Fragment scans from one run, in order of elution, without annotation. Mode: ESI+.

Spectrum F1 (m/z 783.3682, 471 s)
* 573.226,100
* 591.228,46
* 614.264,45
* 574.234,42
* 287.102,33
* 477.243,23
* 305.110,20
* 351.151,19
* 311.134,17
* 269.101,17
* 615.247,16
* 310.116,15
* 500.256,12
* 592.247,11

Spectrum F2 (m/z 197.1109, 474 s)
* 115.057,100
* 154.075,58
* 116.061,19
* 155.109,19
* 130.069,17
* 136.103,17
* 98.056,17
* 140.061,14
* 181.075,10
* 168.075,10
* 97.060,10
* 169.122,10
* 182.098,9
* 156.075,8

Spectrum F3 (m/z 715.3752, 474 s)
* 505.239,100
* 313.112,40
* 546.270,33
* 506.235,26
* 336.127,24
* 523.249,18
* 295.094,15
* 331.121,11
* 337.123,9
* 314.108,9
* 524.256,7
* 547.264,6
* 308.112,6
* 377.148,6

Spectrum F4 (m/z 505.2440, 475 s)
* 333.125,100
* 313.114,73
* 334.124,34
* 336.145,26
* 314.117,20
* 295.115,19
* 331.123,18
* 295.034,16
* 107.044,16
* 486.131,14
* 377.146,14
* 136.058,13
* 485.111,13
* 503.165,13

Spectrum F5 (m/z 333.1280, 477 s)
* 333.127,100
* 130.067,35
* 158.063,9
* 298.123,5
* 154.066,4
* 288.135,4
* 125.070,4
* 131.069,4
* 103.049,3
* 315.123,3
* 181.084,2
* 316.116,2
* 159.060,2
* 287.124,1

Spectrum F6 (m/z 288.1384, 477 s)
* 125.073,100
* 98.060,28
* 272.128,21
* 270.138,15
* 122.080,12
* 120.046,11
* 124.075,11
* 268.142,11
* 118.063,11
* 269.126,11
* 106.040,10
* 286.188,10
* 94.067,10
* 116.048,10

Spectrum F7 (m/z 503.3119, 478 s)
* 333.124,100
* 313.123,99
* 295.015,84
* 291.248,75
* 133.090,71
* 501.225,51
* 455.149,37
* 487.181,37
* 271.112,33
* 367.147,31
* 486.179,31
* 467.128,30
* 355.167,29
* 297.084,28

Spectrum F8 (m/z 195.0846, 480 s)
* 115.056,100
* 125.069,87
* 155.072,87
* 100.068,78
* 128.070,57
* 113.964,55
* 98.057,50
* 96.028,49
* 110.098,45
* 154.067,45
* 109.063,43
* 91.049,40
* 144.048,40
* 97.059,39

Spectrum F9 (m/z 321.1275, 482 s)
* 321.128,100
* 130.068,48
* 319.159,30
* 303.112,23
* 275.127,14
* 301.147,14
* 304.110,11
* 305.137,11
* 158.063,10
* 273.133,10
* 276.116,9
* 103.053,8
* 302.141,8
* 107.053,8

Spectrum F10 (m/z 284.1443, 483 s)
* 267.110,100
* 268.096,31
* 282.145,29
* 115.050,25
* 130.069,15
* 110.098,12
* 265.084,12
* 121.067,12
* 266.127,11
* 160.094,10
* 192.093,10
* 257.152,10
* 94.064,9
* 103.060,9

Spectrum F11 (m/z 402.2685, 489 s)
* 384.151,100
* 385.214,79
* 270.157,74
* 386.237,74
* 359.113,72
* 348.078,62
* 313.151,61
* 369.306,60
* 383.156,59
* 371.096,57
* 266.101,56
* 347.183,50
* 289.129,49
* 255.062,46

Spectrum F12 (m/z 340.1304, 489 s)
* 322.118,100
* 300.141,97
* 107.086,95
* 338.168,88
* 264.076,76
* 324.122,75
* 323.147,69
* 321.086,63
* 307.104,62
* 158.076,61
* 320.194,61
* 311.157,49
* 130.092,47
* 94.032,46

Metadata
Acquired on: micrOTOF-Q II
Preparation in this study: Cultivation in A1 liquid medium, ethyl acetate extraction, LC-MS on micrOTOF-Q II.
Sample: medium: A1 liquid medium; material: culture extract; run type: medium control; extract: ethyl acetate
Project: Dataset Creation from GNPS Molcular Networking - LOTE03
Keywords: Marine, Bacteria
Repository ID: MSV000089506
